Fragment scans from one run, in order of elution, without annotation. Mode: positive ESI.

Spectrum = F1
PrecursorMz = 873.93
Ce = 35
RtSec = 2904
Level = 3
n	mz	Relative (%)
1	324.3516	17
2	435.3032	14
3	492.0449	23
4	512.4867	9
5	517.9028	33
6	544.3140	20
7	616.2158	100
8	672.6143	25
9	711.2870	24
10	726.6425	24
11	729.7333	26
12	730.7239	16
13	736.9505	25
14	737.5682	53
15	793.1002	62
16	801.1366	97
17	804.5184	29
18	812.3201	18
19	824.4718	11
20	830.5874	28
21	832.0136	17
22	835.2114	15
23	845.9267	13
24	849.3805	27
25	850.8004	19
26	851.8548	29
27	858.9193	91
28	864.6406	25
END

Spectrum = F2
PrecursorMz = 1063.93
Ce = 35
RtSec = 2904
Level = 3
n	mz	Relative (%)
1	649.5371	47
2	895.9204	37
3	921.7650	100
4	965.5608	37
5	999.5117	21
6	1000.2488	21
7	1034.5681	63
END

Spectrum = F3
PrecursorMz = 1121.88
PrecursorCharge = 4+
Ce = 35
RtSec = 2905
n	mz	Relative (%)
1	1912.3387	5
2	1959.3518	4
3	1962.6742	7
4	1966.3097	100
5	1967.4611	28
6	1969.8544	12
7	1979.7208	8
8	1983.0862	11
9	1986.7062	6
10	1989.0925	17
11	1991.5609	19
12	1995.5465	16
END

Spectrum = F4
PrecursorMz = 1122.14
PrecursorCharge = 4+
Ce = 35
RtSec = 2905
n	mz	Relative (%)
1	1008.3035	15
2	1064.0063	19
3	1073.6281	32
4	1092.3016	29
5	1094.7993	15
6	1151.6992	22
7	1195.8480	40
8	1247.9741	55
9	1348.4220	78
10	1418.6705	20
11	1511.8413	14
12	1610.1783	14
13	1911.2761	26
14	1944.3361	15
15	1954.4227	22
16	1958.9528	66
17	1961.0619	17
18	1963.3787	14
19	1965.0328	13
20	1966.2333	52
21	1982.8121	20
22	1988.8219	100
23	1990.9166	30
24	1991.5378	36
25	1993.1086	42
26	1995.2141	41
27	1998.8019	50
28	1999.8517	22
END

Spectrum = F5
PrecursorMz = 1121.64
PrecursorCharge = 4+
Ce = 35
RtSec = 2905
n	mz	Relative (%)
1	1846.5094	9
2	1862.3868	32
3	1908.6702	6
4	1915.4366	84
5	1920.3840	12
6	1932.4314	6
7	1946.6438	55
8	1952.9938	11
9	1954.9266	29
10	1956.4906	25
11	1958.6508	22
12	1963.9708	6
13	1967.4999	27
14	1968.5131	42
15	1970.2526	100
16	1975.4070	8
17	1976.9554	22
18	1978.3094	7
19	1979.4769	31
20	1980.5033	49
21	1982.1708	15
22	1987.6879	6
23	1989.0153	20
24	1991.1150	10
25	1995.3689	8
26	1996.6896	6
27	1998.2169	84
28	1999.1204	73
END

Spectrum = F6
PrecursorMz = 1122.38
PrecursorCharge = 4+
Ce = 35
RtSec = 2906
n	mz	Relative (%)
1	742.3574	11
2	898.5880	18
3	1008.5781	85
4	1064.1025	24
5	1073.7434	16
6	1074.3616	11
7	1092.4402	38
8	1094.7255	18
9	1151.8115	24
10	1196.0295	76
11	1248.1219	99
12	1348.5273	100
13	1418.6125	31
14	1447.8682	13
15	1460.8790	15
16	1512.1193	29
17	1610.1307	18
18	1695.3378	12
19	1932.7961	22
20	1943.3606	17
21	1947.6583	30
22	1951.3932	16
23	1954.0731	50
24	1981.5662	24
25	1991.6428	34
26	1994.8373	24
27	1995.7174	14
28	1999.2828	40
END

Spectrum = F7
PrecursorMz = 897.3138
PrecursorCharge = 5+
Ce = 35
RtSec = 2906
n	mz	Relative (%)
1	868.4387	16
2	873.8969	84
3	881.6787	21
4	965.4238	12
5	1011.4147	13
6	1063.9624	20
7	1111.6533	18
8	1832.9154	43
9	1891.5540	25
10	1920.7819	24
11	1937.8475	24
12	1941.2137	45
13	1942.2406	16
14	1945.1012	25
15	1951.5238	28
16	1954.8265	13
17	1956.9760	12
18	1967.2096	56
19	1971.9786	12
20	1975.2126	11
21	1977.5437	20
22	1979.0911	100
23	1980.4333	34
24	1981.8998	15
25	1986.3678	13
26	1989.2836	52
27	1995.4821	29
28	1996.7921	12
END

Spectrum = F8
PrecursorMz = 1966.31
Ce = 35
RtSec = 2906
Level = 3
n	mz	Relative (%)
1	1808.7239	7
2	1813.6594	10
3	1821.7891	23
4	1860.1843	15
5	1871.1223	12
6	1874.0540	8
7	1890.4468	13
8	1902.5901	16
9	1906.3645	6
10	1914.5591	10
11	1915.7195	8
12	1918.9744	19
13	1920.2830	43
14	1926.7468	10
15	1930.2649	57
16	1932.7468	7
17	1933.8811	7
18	1937.2637	9
19	1941.9084	97
20	1943.9180	8
21	1949.0427	7
22	1951.1321	13
23	1952.1238	18
24	1954.5491	9
25	1957.4131	100
26	1958.6394	9
27	1960.5769	28
28	1962.5193	6
END

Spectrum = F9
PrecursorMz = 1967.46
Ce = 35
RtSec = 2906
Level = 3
n	mz	Relative (%)
1	1836.3328	17
2	1844.2524	26
3	1864.5205	11
4	1869.9351	13
5	1875.4202	12
6	1878.2947	21
7	1883.5317	23
8	1885.0767	6
9	1891.2556	9
10	1910.6755	17
11	1912.7168	9
12	1920.9744	6
13	1927.0540	9
14	1927.8027	11
15	1935.9338	14
16	1939.4463	9
17	1943.9407	15
18	1944.9133	8
19	1945.9021	5
20	1951.7952	16
21	1954.0833	11
22	1955.6431	34
23	1956.6243	37
24	1959.5212	18
25	1960.2874	100
26	1962.1479	5
27	1962.8125	23
28	1964.9294	6
END

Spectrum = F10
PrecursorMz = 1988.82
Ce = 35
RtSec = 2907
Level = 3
n	mz	Relative (%)
1	1773.5503	10
2	1818.6467	11
3	1862.0457	14
4	1909.2161	12
5	1916.1389	11
6	1930.6968	58
7	1932.1445	24
8	1936.0110	18
9	1937.5876	8
10	1938.2246	100
11	1941.4172	14
12	1942.3369	14
13	1957.4924	9
14	1959.6243	11
15	1960.4719	15
16	1961.6638	11
17	1964.7942	34
18	1966.3562	9
19	1968.0938	9
20	1969.3218	59
21	1971.4312	12
22	1972.6843	22
23	1975.1809	20
24	1976.4050	11
25	1978.9985	9
26	1980.4890	63
27	1984.1165	19
28	1985.4363	10
END

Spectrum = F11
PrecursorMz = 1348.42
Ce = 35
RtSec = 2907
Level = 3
n	mz	Relative (%)
1	570.4464	42
2	720.7007	48
3	738.9319	53
4	1119.8550	40
5	1121.0964	15
6	1144.3000	99
7	1179.4044	49
8	1192.1094	85
9	1197.1931	25
10	1200.5164	39
11	1248.5751	20
12	1277.9821	100
END

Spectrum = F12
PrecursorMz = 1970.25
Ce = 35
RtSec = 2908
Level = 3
n	mz	Relative (%)
1	1878.8159	10
2	1880.8767	6
3	1886.1487	20
4	1897.7456	10
5	1907.1326	38
6	1919.5605	5
7	1924.5557	18
8	1934.0696	9
9	1935.5076	20
10	1938.2317	5
11	1941.5952	13
12	1944.1311	5
13	1952.4395	5
14	1954.5735	35
15	1957.9841	7
16	1962.5864	7
17	1964.1572	100
18	1967.5439	6
END

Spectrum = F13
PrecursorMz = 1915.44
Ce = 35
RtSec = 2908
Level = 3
n	mz	Relative (%)
1	1665.8962	6
2	1703.7468	30
3	1709.8748	12
4	1768.5576	10
5	1796.5803	6
6	1800.8594	8
7	1809.6213	17
8	1814.4221	32
9	1829.3569	9
10	1837.7007	9
11	1843.8450	40
12	1850.4128	16
13	1853.2788	20
14	1858.9146	9
15	1879.8774	35
16	1881.7131	11
17	1885.1638	7
18	1892.0271	75
19	1893.6528	15
20	1896.4895	27
21	1897.7168	17
22	1900.2546	9
23	1903.1909	30
24	1904.9644	7
25	1905.7778	36
26	1907.0535	25
27	1909.0884	7
28	1913.5105	100
END

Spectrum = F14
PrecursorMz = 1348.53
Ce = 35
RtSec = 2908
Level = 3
n	mz	Relative (%)
1	495.0628	6
2	723.6844	25
3	888.2874	7
4	935.7073	61
5	1038.6884	14
6	1243.8679	100
7	1273.8945	73
8	1277.6238	21
END

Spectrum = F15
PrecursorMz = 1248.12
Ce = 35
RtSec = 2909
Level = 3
n	mz	Relative (%)
1	511.4161	35
2	533.1798	61
3	719.8645	36
4	871.1984	12
5	1037.7355	100
6	1140.8433	35
7	1149.0635	12
8	1177.4208	59
9	1195.7240	15
10	1215.2133	36
END

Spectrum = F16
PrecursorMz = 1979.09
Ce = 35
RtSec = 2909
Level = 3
n	mz	Relative (%)
1	1761.8567	10
2	1798.3318	12
3	1868.4536	8
4	1873.2910	7
5	1897.6956	25
6	1903.8611	22
7	1917.0032	12
8	1918.0886	12
9	1927.0193	15
10	1931.0549	33
11	1933.9646	41
12	1937.7905	16
13	1939.1128	12
14	1942.7817	16
15	1944.6160	52
16	1945.8035	100
17	1949.1592	31
18	1951.8630	19
19	1954.0225	8
20	1955.4695	32
21	1958.0088	31
22	1964.2200	56
23	1966.5105	18
24	1968.4587	41
25	1970.3857	66
26	1972.9734	22
27	1974.9536	51
28	1976.7454	32
END

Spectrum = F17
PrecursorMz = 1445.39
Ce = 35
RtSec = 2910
n	mz	Relative (%)
1	731.7100	18
2	893.5433	22
3	927.6255	18
4	946.4012	15
5	987.1458	20
6	1070.8085	29
7	1120.5413	27
8	1219.3674	33
9	1236.9059	48
10	1239.6276	45
11	1255.6781	23
12	1256.9020	26
13	1287.4546	24
14	1289.1661	89
15	1290.5242	38
16	1337.6836	30
17	1344.2688	34
18	1355.1406	50
19	1392.6141	17
20	1407.0928	16
21	1407.8635	20
22	1409.6381	24
23	1416.1998	56
24	1417.0334	66
25	1417.8088	42
26	1422.9968	37
27	1425.4867	26
28	1426.2667	100
END

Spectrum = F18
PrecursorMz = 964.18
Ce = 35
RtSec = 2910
n	mz	Relative (%)
1	660.6147	15
2	731.2863	48
3	782.5754	19
4	825.1722	15
5	830.3096	18
6	877.7730	20
7	884.3809	31
8	885.6793	19
9	891.3137	18
10	899.7313	21
11	904.5159	14
12	907.9097	25
13	917.2283	20
14	918.2570	24
15	921.6841	33
16	925.0098	22
17	927.3510	20
18	932.2469	31
19	935.1851	19
20	936.3776	29
21	937.5667	39
22	938.2832	26
23	939.5836	27
24	942.2492	100
25	943.4628	19
26	944.4688	36
27	945.7946	64
28	948.9921	42
END

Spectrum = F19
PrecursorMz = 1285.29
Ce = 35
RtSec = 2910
n	mz	Relative (%)
1	989.0723	11
2	1002.8651	11
3	1021.9918	15
4	1072.6932	14
5	1094.5767	11
6	1095.8132	17
7	1139.3694	17
8	1147.9347	19
9	1152.9601	11
10	1158.0516	17
11	1158.7932	10
12	1176.0967	13
13	1193.8577	17
14	1200.5349	20
15	1201.4730	23
16	1202.4672	13
17	1206.4839	10
18	1234.2894	21
19	1236.4984	16
20	1240.5992	10
21	1254.4730	11
22	1256.3212	88
23	1257.4454	73
24	1258.9626	100
25	1261.1926	48
26	1262.2137	16
27	1263.0767	20
28	1266.9269	11
END

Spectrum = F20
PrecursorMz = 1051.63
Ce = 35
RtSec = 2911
n	mz	Relative (%)
1	460.3482	14
2	526.1146	61
3	672.1844	38
4	740.3909	69
5	843.6862	16
6	932.8021	88
7	939.9594	31
8	1023.4468	100
9	1034.0444	34
END

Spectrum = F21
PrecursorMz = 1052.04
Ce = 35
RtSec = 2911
n	mz	Relative (%)
1	363.4420	14
2	441.1947	16
3	458.6791	11
4	471.4535	11
5	551.3954	27
6	632.5125	9
7	652.9360	20
8	683.6354	10
9	732.6565	10
10	787.4319	14
11	801.2697	10
12	842.1891	10
13	894.3163	14
14	898.7836	43
15	921.8925	15
16	938.5724	19
17	939.6583	29
18	970.7668	9
19	971.9973	11
20	972.9982	10
21	977.8931	24
22	997.0984	14
23	1016.8409	20
24	1020.0360	41
25	1026.3838	57
26	1031.4819	42
27	1034.6619	100
28	1035.7344	21
END

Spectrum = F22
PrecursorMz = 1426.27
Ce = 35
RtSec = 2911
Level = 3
n	mz	Relative (%)
1	385.6509	100
2	583.4855	72
3	762.9887	53
4	1064.0161	34
5	1409.5309	53
END

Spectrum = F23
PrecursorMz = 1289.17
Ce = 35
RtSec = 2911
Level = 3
n	mz	Relative (%)
1	445.5286	31
2	461.5703	38
3	523.5331	100
END

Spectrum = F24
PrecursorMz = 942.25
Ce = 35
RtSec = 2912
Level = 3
n	mz	Relative (%)
1	525.3198	37
2	603.1453	100
3	701.2615	75
4	833.7765	42
END

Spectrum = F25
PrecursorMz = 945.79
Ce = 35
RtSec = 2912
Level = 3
n	mz	Relative (%)
1	479.4042	31
2	797.1941	7
3	929.3111	100
4	931.4875	22
END

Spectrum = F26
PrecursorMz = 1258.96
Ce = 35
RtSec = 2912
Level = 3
n	mz	Relative (%)
1	405.4265	28
2	582.7237	37
3	698.3356	73
4	899.3849	100
END

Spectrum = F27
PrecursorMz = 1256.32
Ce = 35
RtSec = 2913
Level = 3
n	mz	Relative (%)
1	437.5305	18
2	893.6584	40
3	1053.1675	80
4	1080.8293	100
5	1082.3840	64
6	1102.3895	10
7	1239.8312	69
END

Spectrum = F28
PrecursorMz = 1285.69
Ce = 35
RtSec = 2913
n	mz	Relative (%)
1	921.3749	23
2	994.4426	18
3	1094.8472	28
4	1133.2404	13
5	1151.6761	36
6	1152.5857	24
7	1159.1255	14
8	1161.6062	43
9	1200.5205	19
10	1201.6273	14
11	1210.2749	23
12	1213.4124	11
13	1218.5450	17
14	1219.6267	10
15	1230.3503	46
16	1231.3412	13
17	1234.3455	11
18	1240.3363	17
19	1242.1636	15
20	1247.1702	12
21	1256.0282	100
22	1259.3915	45
23	1262.6344	27
24	1263.4448	18
25	1264.6550	12
26	1266.4291	20
27	1268.9568	14
28	1272.3572	14
END

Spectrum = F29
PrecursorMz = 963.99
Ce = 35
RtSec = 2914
n	mz	Relative (%)
1	576.6317	26
2	685.3821	34
3	732.1751	22
4	825.3039	39
5	828.0682	37
6	830.1987	100
7	832.6749	24
8	839.2496	22
9	882.9692	23
10	886.4034	33
11	888.4877	35
12	895.8891	36
13	900.4819	24
14	906.8380	81
15	908.7144	43
16	909.5934	33
17	912.2142	39
18	915.7905	44
19	917.6705	74
20	922.2676	37
21	928.6376	44
22	931.1328	61
23	933.1629	22
24	937.6771	67
25	942.5143	24
26	943.5754	60
27	947.2914	34
28	949.0519	24
END

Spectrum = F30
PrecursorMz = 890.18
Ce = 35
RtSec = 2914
n	mz	Relative (%)
1	364.8852	13
2	473.7328	15
3	497.2166	28
4	534.1405	8
5	595.4355	39
6	604.6178	12
7	628.9457	21
8	643.7391	23
9	665.1594	23
10	665.9535	41
11	674.7649	81
12	678.2169	11
13	714.8386	9
14	726.4884	63
15	734.5117	10
16	748.4096	40
17	758.6093	86
18	776.7372	37
19	785.2576	12
20	813.7160	14
21	818.8052	14
22	844.5052	74
23	846.5093	28
24	847.4178	68
25	855.1949	60
26	861.8000	47
27	862.9221	37
28	872.6286	100
END

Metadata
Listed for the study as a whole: food metagenome, blank sample
Mass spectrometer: LTQ-FT (Thermo Fisher Scientific)
Sample: food: Liquid milk; organism: food metagenome
Study: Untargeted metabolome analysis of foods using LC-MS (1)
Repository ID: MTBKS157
